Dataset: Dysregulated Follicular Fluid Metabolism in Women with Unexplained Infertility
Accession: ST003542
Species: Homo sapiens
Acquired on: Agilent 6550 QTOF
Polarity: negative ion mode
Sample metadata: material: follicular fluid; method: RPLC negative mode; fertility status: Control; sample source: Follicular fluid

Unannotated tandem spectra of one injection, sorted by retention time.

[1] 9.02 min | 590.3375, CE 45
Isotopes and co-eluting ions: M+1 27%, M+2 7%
{"x": [306.2809, 306.2452, 305.2422, 224.0634, 168.0399, 152.9915],
 "rel": [44, 249, 999, 114, 122, 113]}

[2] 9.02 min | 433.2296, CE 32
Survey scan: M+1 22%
{"x": [391.3168, 239.2321, 196.0342, 153.9955, 152.9921, 140.0078],
 "rel": [44, 88, 99, 46, 999, 91]}

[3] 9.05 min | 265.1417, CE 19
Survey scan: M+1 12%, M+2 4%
{"x": [265.1427, 265.1049],
 "rel": [999, 40]}

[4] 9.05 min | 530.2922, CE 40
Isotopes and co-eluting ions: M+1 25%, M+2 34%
{"x": [256.2320, 255.2287, 224.0646],
 "rel": [181, 999, 86]}

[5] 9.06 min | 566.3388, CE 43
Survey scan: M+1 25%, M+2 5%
{"x": [282.2448, 281.2433, 242.0707, 224.0641, 168.0401],
 "rel": [129, 999, 42, 89, 62]}

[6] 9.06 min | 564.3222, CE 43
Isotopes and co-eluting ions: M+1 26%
{"x": [282.2461, 281.2435, 280.2300, 279.2266, 224.0643, 168.0395, 152.9930],
 "rel": [143, 999, 52, 290, 114, 56, 65]}

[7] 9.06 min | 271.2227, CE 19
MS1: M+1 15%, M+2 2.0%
{"x": [271.2225, 254.2138, 253.2098, 226.2205, 225.2167],
 "rel": [529, 43, 48, 266, 999]}

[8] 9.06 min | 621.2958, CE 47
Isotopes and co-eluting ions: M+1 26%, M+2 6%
{"x": [315.0400, 306.2467, 305.2435, 242.0102, 241.0052, 152.9918],
 "rel": [79, 129, 592, 47, 322, 999]}

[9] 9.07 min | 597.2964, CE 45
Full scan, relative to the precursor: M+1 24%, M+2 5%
{"x": [376.9741, 315.0416, 283.2514, 282.2477, 281.2423, 280.2314, 279.2253, 241.9993, 241.0048, 222.9953, 154.9961, 152.9920],
 "rel": [46, 84, 46, 216, 999, 51, 47, 48, 287, 48, 53, 673]}

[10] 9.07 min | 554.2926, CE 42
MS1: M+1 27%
{"x": [282.2458, 281.2431, 280.2304, 279.2277, 224.0647, 168.0387, 152.9912],
 "rel": [203, 999, 116, 436, 135, 65, 69]}

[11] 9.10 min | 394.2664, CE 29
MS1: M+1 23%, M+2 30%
{"x": [376.9808, 354.2267, 351.3072, 335.2897, 296.9924, 256.9845, 254.9861, 239.2188, 236.9891, 197.0470, 169.1560, 143.1152, 141.0863, 140.9915],
 "rel": [434, 364, 398, 343, 291, 366, 551, 302, 470, 342, 733, 999, 392, 526]}

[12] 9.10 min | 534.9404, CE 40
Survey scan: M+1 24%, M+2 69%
{"x": [534.9372, 492.9198, 489.9205, 455.9303, 454.9486, 453.9389, 305.2071, 289.0282, 256.2301, 255.2269, 253.2133, 218.9260, 155.1042, 126.9018],
 "rel": [254, 85, 77, 50, 62, 69, 75, 47, 106, 295, 106, 132, 54, 999]}
